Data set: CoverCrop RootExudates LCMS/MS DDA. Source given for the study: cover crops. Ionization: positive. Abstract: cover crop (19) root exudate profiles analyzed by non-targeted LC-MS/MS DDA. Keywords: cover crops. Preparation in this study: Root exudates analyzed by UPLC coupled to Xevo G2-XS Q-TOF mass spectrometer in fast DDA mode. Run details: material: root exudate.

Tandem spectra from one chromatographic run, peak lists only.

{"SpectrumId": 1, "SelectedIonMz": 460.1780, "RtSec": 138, "mz_array": [129.058,85.026,89.060,129.052,147.068,85.033,71.052,135.070,185.169,293.116,292.140,135.059,87.050,136.071,228.093,243.130,443.130,298.105,129.069,354.116,70.066,255.094], "intensity_array": [100,92,66,50,49,45,32,30,23,20,19,18,17,15,15,14,14,13,13,13,11,11]}

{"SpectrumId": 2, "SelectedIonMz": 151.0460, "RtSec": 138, "mz_array": [107.051,105.034,89.038,107.057,77.043,136.080,135.047,78.049,77.038,79.054,108.049,89.045,91.057,96.092,134.040,122.088,135.039,67.021,106.037,136.087,134.070,90.041], "intensity_array": [100,56,29,26,23,19,19,19,17,16,12,12,9,9,8,8,7,7,7,7,7,6]}

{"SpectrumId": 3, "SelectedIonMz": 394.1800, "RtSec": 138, "mz_array": [244.152,244.162,226.146,262.161,358.200,245.166,358.181,245.152,376.196,227.162,154.124,376.212,227.147,232.072,120.084,205.096,97.033,178.100,394.181,142.056,377.195,256.070], "intensity_array": [100,46,30,9,7,7,7,6,6,5,4,4,3,3,3,3,3,3,3,3,3,2]}

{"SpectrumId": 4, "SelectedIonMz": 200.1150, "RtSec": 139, "mz_array": [142.103,98.096,182.135,140.088,114.072,112.057,100.057,143.107,126.072,99.100,183.138,124.094,79.056,81.070,141.096,154.104,70.065], "intensity_array": [100,50,43,31,10,5,5,4,4,3,3,3,3,2,2,1,1]}

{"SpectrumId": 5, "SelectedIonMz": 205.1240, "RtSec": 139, "mz_array": [98.098,81.071,132.084,56.055,124.040,132.048,116.106,146.095,119.091,148.073,116.063,188.112,161.118,160.117,107.074,110.104,130.084,108.077,190.085,119.051,132.076,78.037], "intensity_array": [100,36,32,25,25,24,24,23,23,23,22,22,22,20,20,18,17,16,15,15,14,13]}

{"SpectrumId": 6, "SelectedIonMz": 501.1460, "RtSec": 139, "mz_array": [298.090,429.141,334.100,298.103,346.146,258.074,286.188,303.106,265.101,389.250,145.046,317.159,121.065,223.134,100.113,226.077,403.015,350.192,197.959,411.142,257.126,118.091], "intensity_array": [100,54,46,46,45,38,32,31,28,26,25,25,24,24,21,20,20,20,19,19,18,17]}

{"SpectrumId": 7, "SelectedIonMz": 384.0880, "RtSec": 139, "mz_array": [252.073,253.075,162.078,136.063,234.066,206.070,192.055,188.055,234.057,253.089,131.021,109.078,85.081,178.122,186.113,232.148,167.029,114.060,107.049,168.032,83.060,131.083], "intensity_array": [100,14,14,12,10,9,9,8,4,3,3,2,2,2,2,1,1,1,1,1,1,1]}

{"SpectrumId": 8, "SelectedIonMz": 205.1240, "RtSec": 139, "mz_array": [98.096,72.043,98.103,164.072,162.088,70.069,124.042,124.033,132.048,120.086,146.093,130.086,118.069,120.080,170.124,116.114,116.108,133.093,170.113,134.096,159.067,93.069], "intensity_array": [100,27,24,17,16,14,14,14,13,12,12,12,11,11,11,9,9,8,8,8,8,8]}

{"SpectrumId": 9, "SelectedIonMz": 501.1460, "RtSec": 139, "mz_array": [222.125,298.086,429.154,339.074,298.109,327.123,377.081,327.024,303.101,347.098,199.110,429.142,469.075,226.077,397.236,438.120,316.955,185.140,287.146,355.164,156.105,157.133], "intensity_array": [100,97,92,91,83,75,74,66,65,60,57,55,54,52,52,51,48,45,45,43,42,42]}

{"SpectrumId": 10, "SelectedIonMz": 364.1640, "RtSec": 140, "mz_array": [214.144,196.133,215.149,232.160,268.087,346.192,132.068,304.138,232.146,364.160,174.149,151.099,155.043,347.189,346.180,226.037,250.095,199.083,115.043,125.065,157.054,114.096], "intensity_array": [100,19,10,9,8,7,5,5,5,4,4,4,4,4,3,3,3,3,3,3,3,3]}

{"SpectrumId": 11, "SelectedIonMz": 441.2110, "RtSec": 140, "mz_array": [222.129,242.101,243.111,223.129,221.132,243.094,224.083,223.118,206.131,406.181,151.061,244.104,267.101,111.065,230.050,236.153,310.100,243.129,244.157,285.127,326.191,135.018], "intensity_array": [100,68,11,9,7,5,5,5,4,4,3,3,3,3,3,3,3,3,3,3,3,2]}

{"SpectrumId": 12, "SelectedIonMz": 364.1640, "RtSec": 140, "mz_array": [214.145,346.184,196.132,232.167,215.147,232.150,268.095,115.060,203.068,251.064,222.087,187.981,98.098,147.069,180.054,197.142,155.034,347.163,133.071,114.052,207.079,233.162], "intensity_array": [100,17,16,11,7,7,6,5,3,3,3,3,3,3,3,3,3,3,2,2,2,2]}

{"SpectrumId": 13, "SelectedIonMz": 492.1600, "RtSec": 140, "mz_array": [260.104,407.153,286.084,261.108,408.164,407.168,278.114,287.083,304.104,374.278,86.032,389.145,103.045,349.119,263.074,196.101,215.148,281.151,306.048,304.275,258.086,141.071], "intensity_array": [100,22,20,14,7,6,4,3,2,2,2,2,2,2,2,1,1,1,1,1,1,1]}

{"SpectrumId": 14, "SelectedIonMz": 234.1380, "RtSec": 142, "mz_array": [146.118,174.110,98.096,122.062,175.089,160.113,132.083,136.081,148.072,96.077,87.054,134.096,94.067,174.121,180.060,121.095,87.046,102.092,165.103,81.080,191.093,99.104], "intensity_array": [100,27,22,17,16,11,11,11,10,10,10,10,9,9,9,9,9,9,9,9,8,8]}

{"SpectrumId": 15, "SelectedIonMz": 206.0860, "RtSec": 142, "mz_array": [124.041,134.101,129.071,146.097,160.037,120.085,121.088,125.041,161.115,134.058,146.089,148.085,146.043,132.081,94.069,133.059,177.103,91.053,158.097,160.109,161.068,132.044], "intensity_array": [100,35,24,23,22,19,17,17,16,16,16,14,14,14,13,12,12,11,11,11,11,10]}

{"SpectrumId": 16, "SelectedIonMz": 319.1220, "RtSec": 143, "mz_array": [284.115,277.130,259.119,277.141,132.045,260.120,231.078,284.130,285.112,301.161,233.146,218.086,138.054,174.153,233.091,260.099,158.060,230.092,156.145,161.057,151.059,97.063], "intensity_array": [100,99,46,44,24,23,19,15,15,12,11,11,10,9,8,8,8,7,7,7,6,6]}

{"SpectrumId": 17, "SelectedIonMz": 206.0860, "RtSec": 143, "mz_array": [124.040,146.100,124.049,96.045,188.110,132.082,131.058,91.056,106.068,107.064,147.063,147.095,132.048,148.111,133.098,149.024,149.108,176.081,117.058,131.069,144.083,145.083], "intensity_array": [100,80,47,25,24,20,20,18,18,17,17,17,17,17,16,16,15,14,13,12,12,12]}

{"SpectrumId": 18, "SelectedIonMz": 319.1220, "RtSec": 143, "mz_array": [277.131,284.113,259.121,231.074,260.132,132.044,285.119,233.094,284.130,259.137,156.147,116.111,132.054,126.953,109.065,202.107,156.052,275.126,131.096,94.066,123.055,193.135], "intensity_array": [100,78,71,38,24,19,18,16,15,13,13,13,11,10,9,9,9,9,9,8,8,8]}

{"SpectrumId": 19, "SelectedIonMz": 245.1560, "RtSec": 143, "mz_array": [114.094,100.110,146.102,100.123,205.161,182.137,146.110,104.076,98.105,160.117,184.093,171.082,118.046,128.045,136.079,83.058,112.112,228.145,227.095,116.073,139.075,146.059], "intensity_array": [100,49,36,32,29,21,19,19,18,18,17,17,16,16,16,15,15,15,14,14,14,14]}

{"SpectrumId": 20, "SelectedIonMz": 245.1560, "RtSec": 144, "mz_array": [100.113,83.088,205.165,182.149,158.097,188.081,153.092,106.069,72.047,77.040,186.080,98.104,146.100,180.047,114.088,155.063,182.163,210.127,117.136,115.046,91.062,227.130], "intensity_array": [100,16,16,12,11,11,9,9,9,8,8,8,8,7,7,7,7,7,7,7,7,6]}

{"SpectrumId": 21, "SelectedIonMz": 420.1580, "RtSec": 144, "mz_array": [402.179,384.173,244.152,254.148,286.176,178.122,275.112,84.045,366.155,96.045,126.054,255.158,144.074,226.148,244.139,222.128,286.162,403.166,116.114,337.176,158.047,403.197], "intensity_array": [100,61,45,32,25,23,20,18,18,17,16,16,15,14,13,13,13,13,12,12,11,11]}

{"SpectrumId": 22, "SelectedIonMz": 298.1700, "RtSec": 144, "mz_array": [98.099,144.101,239.174,100.114,100.108,198.974,228.070,126.090,127.051,173.079,95.091,165.099,194.164,119.089,151.074,138.025,105.077,70.071,183.099,280.160,88.039,116.106], "intensity_array": [100,78,69,68,67,65,58,57,56,55,53,52,50,49,46,45,45,44,43,43,41,40]}

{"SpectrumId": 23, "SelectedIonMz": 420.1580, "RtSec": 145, "mz_array": [402.171,402.186,286.167,226.146,385.176,261.100,126.055,259.024,116.118,81.036,275.109,244.155,207.081,98.064,258.131,384.163,190.069,305.073,112.112,209.121,180.135,239.127], "intensity_array": [100,87,78,66,63,50,49,48,46,42,40,40,40,37,33,31,29,29,29,29,27,26]}

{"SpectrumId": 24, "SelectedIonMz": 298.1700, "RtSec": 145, "mz_array": [100.118,127.047,117.079,235.165,53.044,141.108,145.033,95.050,151.049,179.110,164.114,69.073,200.144,95.084,182.134,91.059,179.136,86.058,100.109,182.119,110.057,125.058], "intensity_array": [100,92,83,79,65,62,59,57,55,51,50,47,45,41,41,39,37,36,36,36,35,34]}

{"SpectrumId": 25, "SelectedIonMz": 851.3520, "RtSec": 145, "mz_array": [851.354,648.272,649.274,320.148,463.203,191.108,532.214,329.128,649.315,463.228,496.195,311.131,619.661,384.162,497.211,302.136,191.100,173.098,384.962,459.195,192.107,168.070], "intensity_array": [100,48,10,7,5,3,2,2,1,1,1,1,1,1,1,1,1,1,1,1,1,1]}

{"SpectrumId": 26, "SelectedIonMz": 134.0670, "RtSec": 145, "mz_array": [91.057,115.054,115.062,119.073,118.067,91.052,117.056,94.065,77.041,105.071,92.059,132.085,93.055,117.083,106.065,80.050,94.072,92.068,79.031,89.039,68.047,93.062], "intensity_array": [100,86,77,48,43,33,31,23,18,17,16,16,14,14,13,13,12,11,10,10,10,9]}

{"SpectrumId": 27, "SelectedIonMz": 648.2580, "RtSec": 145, "mz_array": [320.146,463.206,191.105,138.061,320.164,245.081,257.111,590.140,329.141,427.178,145.095,174.094,567.182,331.130,321.135,257.126,451.017,204.077,119.084,192.104,465.210,283.144], "intensity_array": [100,99,57,19,18,15,13,9,9,8,8,8,8,8,7,7,7,6,6,6,6,6]}

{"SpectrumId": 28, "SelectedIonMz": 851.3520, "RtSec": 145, "mz_array": [851.354,648.274,320.146,649.271,463.206,649.296,321.149,630.249,503.291,833.340,464.205,532.211,571.234,533.206,484.227,698.211,496.188,329.129,191.101,497.197,301.142,623.679], "intensity_array": [100,40,9,6,6,5,2,2,2,1,1,1,1,1,1,1,1,1,1,1,1,1]}

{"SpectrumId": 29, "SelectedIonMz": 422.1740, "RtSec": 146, "mz_array": [258.135,276.155,276.141,422.173,404.188,259.139,120.080,240.125,85.026,404.201,290.127,158.040,176.056,405.207,277.143,202.128,158.053,395.122,208.045,200.039,146.084,335.987], "intensity_array": [100,33,28,27,21,14,9,9,9,7,6,6,6,6,5,4,4,4,4,3,3,3]}

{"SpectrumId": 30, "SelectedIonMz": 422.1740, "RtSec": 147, "mz_array": [258.136,276.142,404.199,276.155,200.092,120.079,240.116,259.136,276.113,195.115,93.073,405.197,222.130,277.135,404.171,192.168,128.112,97.027,118.089,85.031,129.055,136.075], "intensity_array": [100,28,13,11,6,6,5,5,4,4,4,3,3,3,3,3,2,2,2,2,2,2]}

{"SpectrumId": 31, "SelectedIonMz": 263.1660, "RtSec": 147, "mz_array": [156.139,174.149,98.097,130.087,114.091,72.045,96.081,116.106,157.142,175.153,138.126,138.136,81.068,115.098,99.100,131.087,70.064,131.096,112.109,70.069,175.163,112.120], "intensity_array": [100,89,77,67,23,16,13,12,9,7,6,5,4,2,2,2,2,2,2,2,2,2]}

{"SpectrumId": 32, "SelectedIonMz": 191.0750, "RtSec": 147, "mz_array": [146.098,105.073,131.076,142.023,117.057,121.067,149.100,91.058,144.078,93.068,128.065,121.075,116.060,133.094,79.054,174.130,134.094,149.054,176.069,94.066,121.095,132.087], "intensity_array": [100,31,31,25,21,20,20,19,18,14,14,14,12,12,11,11,11,10,10,10,10,10]}

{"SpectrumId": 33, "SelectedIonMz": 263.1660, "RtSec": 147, "mz_array": [156.138,174.149,98.097,130.086,114.093,72.045,116.108,96.081,138.128,175.155,157.140,112.112,81.071,131.088,99.102,94.066,157.150,70.070,79.055,99.096,115.100,131.097], "intensity_array": [100,89,81,69,29,22,16,9,7,7,5,5,3,3,3,2,2,2,2,2,2,1]}

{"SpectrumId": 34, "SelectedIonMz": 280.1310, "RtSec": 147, "mz_array": [136.063,202.058,202.047,201.051,162.039,191.047,162.051,263.140,262.147,174.089,177.072,145.017,174.020,122.089,159.108,131.020,121.088,122.097,119.041,120.078,98.099,176.073], "intensity_array": [100,53,46,28,28,20,18,17,16,14,13,13,12,12,11,11,11,10,9,9,9,9]}

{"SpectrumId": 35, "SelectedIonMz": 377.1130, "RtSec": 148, "mz_array": [198.057,114.092,141.079,200.045,97.067,275.086,158.119,192.169,116.068,245.104,264.107,188.117,291.033,216.074,360.163,182.133,184.070,245.025,260.021,180.106,281.056,314.117], "intensity_array": [100,58,53,52,40,40,37,36,35,35,35,33,33,32,32,31,31,31,30,29,29,28]}

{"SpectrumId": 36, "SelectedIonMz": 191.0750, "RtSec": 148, "mz_array": [146.098,98.102,149.095,131.071,148.076,174.137,132.082,131.090,120.087,144.082,118.064,135.098,105.069,131.078,103.054,121.096,134.106,135.111,132.090,158.102,132.077,127.054], "intensity_array": [100,36,27,26,24,24,23,23,22,21,20,18,17,16,16,15,15,13,13,12,12,12]}

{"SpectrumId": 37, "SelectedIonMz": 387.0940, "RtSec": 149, "mz_array": [193.087,161.060,192.079,177.054,133.069,208.093,177.061,223.047,208.103,251.114,133.062,223.036,160.060,162.066,194.089,112.078,218.085,191.075,191.067,134.063,140.080,140.073], "intensity_array": [100,79,49,43,17,14,13,11,11,11,8,8,7,7,5,5,4,4,3,3,3,3]}

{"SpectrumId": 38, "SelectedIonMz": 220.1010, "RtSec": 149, "mz_array": [121.090,122.095,162.091,107.073,138.057,122.102,176.107,122.057,106.069,178.133,177.126,203.121,174.128,124.080,129.069,120.082,161.086,95.062,178.120,145.084,134.097,159.110], "intensity_array": [100,55,49,45,31,28,26,23,22,22,20,19,18,17,16,14,14,14,14,13,13,12]}

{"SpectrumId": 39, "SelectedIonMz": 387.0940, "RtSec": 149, "mz_array": [193.087,161.061,192.079,133.065,177.053,223.042,133.074,112.078,251.114,140.068,208.104,191.070,178.062,112.085,208.093,218.087,208.028,257.153,194.093,163.079,132.057,162.077], "intensity_array": [100,94,44,31,25,16,10,9,9,8,7,5,5,5,4,4,4,4,4,4,4,3]}

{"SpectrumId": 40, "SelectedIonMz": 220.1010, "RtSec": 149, "mz_array": [121.090,122.096,162.091,160.113,122.059,159.105,134.100,107.072,107.079,148.076,121.078,92.050,138.056,145.096,98.035,146.062,144.081,174.129,134.095,158.104,203.091,118.062], "intensity_array": [100,52,41,31,29,29,28,25,24,23,18,15,15,15,15,15,14,14,13,13,12,12]}

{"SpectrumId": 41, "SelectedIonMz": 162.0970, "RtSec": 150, "mz_array": [146.098,121.090,120.080,147.100,131.080,116.055,119.036,118.064,116.047,115.053,144.042,106.062,120.092,117.052,91.050,105.072,79.054,130.070,147.091,121.099,121.079,132.087], "intensity_array": [100,42,24,23,16,16,13,12,11,10,10,9,7,7,7,7,7,7,7,6,6,6]}

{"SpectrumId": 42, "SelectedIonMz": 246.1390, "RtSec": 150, "mz_array": [228.165,99.042,228.155,99.051,72.046,202.056,128.077,162.094,229.165,140.112,104.109,81.038,149.067,85.029,124.088,146.085,155.037,120.926,60.046,170.094,115.097,97.063], "intensity_array": [100,69,59,36,33,25,22,22,22,20,20,19,19,19,18,18,16,15,15,15,14,13]}

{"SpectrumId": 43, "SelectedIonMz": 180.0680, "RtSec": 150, "mz_array": [162.126,146.095,162.134,120.081,121.093,108.084,121.087,121.080,148.052,147.098,91.058,79.059,92.059,163.128,132.083,134.062,131.076,138.053,96.083,79.051,134.095,115.058], "intensity_array": [100,99,50,37,26,25,21,20,19,18,17,17,17,16,16,16,15,14,14,13,12,11]}

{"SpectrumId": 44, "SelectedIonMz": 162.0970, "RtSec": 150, "mz_array": [146.100,146.093,147.104,121.089,91.058,134.096,116.047,132.088,118.067,147.066,115.056,160.122,106.062,119.035,77.034,135.108,133.074,147.079,132.076,120.042,131.068,122.097], "intensity_array": [100,67,43,33,28,26,26,25,23,21,19,18,18,17,13,11,10,10,10,9,9,8]}

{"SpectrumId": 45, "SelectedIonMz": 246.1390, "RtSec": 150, "mz_array": [228.160,99.049,115.094,229.168,146.082,95.050,105.073,147.103,104.104,159.095,201.046,124.080,115.089,184.142,115.101,135.048,149.098,219.071,141.051,124.044,97.065,85.027], "intensity_array": [100,31,18,17,16,12,11,11,11,11,11,10,10,10,10,9,9,9,9,8,8,8]}

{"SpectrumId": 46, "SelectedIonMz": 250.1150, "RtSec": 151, "mz_array": [162.126,204.143,146.065,186.129,121.087,160.108,148.076,146.095,136.077,190.123,206.123,178.097,206.080,110.065,204.134,96.058,232.128,134.090,134.097,176.112,192.124,159.106], "intensity_array": [100,89,83,42,41,34,32,32,29,28,27,26,25,24,23,23,23,22,22,21,21,20]}

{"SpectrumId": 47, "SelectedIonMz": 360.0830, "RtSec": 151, "mz_array": [181.087,224.104,196.111,195.106,168.079,193.087,143.118,114.102,86.097,144.103,224.059,98.095,133.067,182.093,163.077,175.075,247.063,189.050,270.153,229.042,148.062,181.109], "intensity_array": [100,54,36,27,22,15,14,11,11,10,9,8,8,8,8,8,7,7,7,6,6,6]}

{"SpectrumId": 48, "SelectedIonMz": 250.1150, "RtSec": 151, "mz_array": [121.090,204.140,162.127,158.096,174.090,163.131,233.130,204.132,146.099,136.084,148.114,194.082,160.107,162.101,177.107,205.141,146.060,150.090,175.056,145.094,106.065,136.114], "intensity_array": [100,96,85,45,42,41,40,40,37,36,34,31,28,28,27,27,27,26,25,25,24,24]}

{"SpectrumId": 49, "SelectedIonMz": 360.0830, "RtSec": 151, "mz_array": [181.087,224.105,196.109,138.058,207.099,138.070,168.075,193.085,164.087,153.091,182.091,315.105,116.105,225.106,195.108,195.097,193.095,144.107,175.085,317.138,138.050,107.092], "intensity_array": [100,90,26,18,14,14,13,13,12,12,11,11,11,9,9,9,8,8,8,8,8,7]}

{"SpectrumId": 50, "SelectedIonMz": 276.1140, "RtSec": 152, "mz_array": [98.096,101.061,101.020,159.072,136.091,101.028,141.055,159.063,101.055,134.097,160.076,258.168,218.117,67.058,187.104,132.047,96.086,158.125,216.141,130.074,136.079,205.139], "intensity_array": [100,26,23,14,13,13,12,10,9,9,8,8,8,8,8,7,7,6,6,6,6,6]}

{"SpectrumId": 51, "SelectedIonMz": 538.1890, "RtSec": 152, "mz_array": [409.173,410.163,308.122,391.164,363.161,520.203,521.135,494.188,521.117,494.220,363.175,234.094,311.055,521.200,392.162,272.100,180.068,410.191,347.174,419.150,261.128,290.118], "intensity_array": [100,34,22,20,19,19,14,14,13,13,12,12,12,11,10,9,9,9,9,9,9,9]}

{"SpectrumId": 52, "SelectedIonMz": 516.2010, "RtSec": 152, "mz_array": [140.071,112.074,157.095,240.133,268.127,331.079,247.065,301.072,369.187,259.063,157.103,268.137,379.112,349.091,351.168,333.180,433.132,212.112,231.104,245.108,70.066,463.118], "intensity_array": [100,61,50,44,37,33,33,28,26,21,21,20,19,18,15,14,14,13,12,11,11,10]}

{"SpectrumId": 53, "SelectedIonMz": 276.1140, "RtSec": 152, "mz_array": [98.097,101.025,116.106,159.065,101.060,88.044,131.059,107.058,232.141,174.129,158.118,85.063,133.030,259.119,114.130,188.082,259.108,160.117,235.079,119.057,125.057,99.095], "intensity_array": [100,66,24,23,22,13,11,9,8,7,7,7,7,7,6,6,6,6,6,6,6,6]}

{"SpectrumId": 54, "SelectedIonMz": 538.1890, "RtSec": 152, "mz_array": [409.171,391.159,363.174,122.070,521.180,308.121,364.167,494.193,267.073,521.124,392.181,290.114,449.110,406.157,212.101,520.226,228.112,262.123,275.077,115.041,431.107,115.090], "intensity_array": [100,15,14,12,11,11,10,9,8,8,8,8,7,6,5,5,4,4,4,4,4,4]}

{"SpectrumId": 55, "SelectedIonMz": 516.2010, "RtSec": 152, "mz_array": [140.075,140.068,157.103,268.129,112.077,157.094,379.101,259.063,498.213,247.058,301.075,112.085,112.072,481.185,499.217,269.134,453.193,245.113,349.091,271.064,313.071,240.127], "intensity_array": [100,59,54,54,52,39,23,20,19,18,17,17,16,15,15,15,14,13,13,12,12,11]}

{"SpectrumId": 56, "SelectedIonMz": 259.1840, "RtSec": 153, "mz_array": [96.082,164.143,108.078,242.194,108.085,132.082,79.056,147.119,80.055,178.123,91.053,172.115,184.082,170.121,112.051,131.040,202.104,114.096,161.090,100.081,114.133,93.070], "intensity_array": [100,47,42,32,20,16,15,14,14,14,12,12,11,11,9,9,9,8,8,7,7,7]}

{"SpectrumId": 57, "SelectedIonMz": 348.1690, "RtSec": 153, "mz_array": [174.146,156.137,156.147,98.098,139.040,215.085,169.082,206.143,175.157,129.056,154.062,114.094,157.049,116.105,173.143,285.089,330.156,112.078,124.053,225.086,147.034,107.089], "intensity_array": [100,76,28,25,22,19,15,15,13,12,12,11,11,11,10,10,10,10,10,10,9,8]}

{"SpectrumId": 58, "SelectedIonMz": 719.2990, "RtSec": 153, "mz_array": [534.244,302.134,391.179,173.090,630.254,262.135,392.189,173.099,630.283,319.361,290.108,211.116,262.147,502.710,359.261,263.161,631.262,116.071,301.136,431.947,138.049,417.225], "intensity_array": [100,97,93,83,82,67,55,45,44,43,41,39,32,31,29,27,27,26,25,25,25,24]}

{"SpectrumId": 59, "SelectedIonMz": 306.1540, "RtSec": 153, "mz_array": [174.056,147.044,98.095,99.043,164.072,143.065,116.106,174.145,98.090,195.130,119.082,173.087,155.049,169.085,115.037,175.129,260.136,160.957,129.029,132.108,169.938,178.087], "intensity_array": [100,18,18,18,16,14,13,13,12,12,12,12,11,11,11,10,10,9,9,8,8,8]}

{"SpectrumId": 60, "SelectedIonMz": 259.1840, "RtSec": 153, "mz_array": [96.083,108.083,164.140,164.148,147.123,165.151,98.099,125.057,107.085,202.124,114.133,67.057,114.127,242.188,93.073,114.097,131.166,96.047,199.081,114.055,198.101,88.997], "intensity_array": [100,41,38,32,25,25,19,12,11,11,11,11,10,10,10,9,9,9,9,9,9,9]}
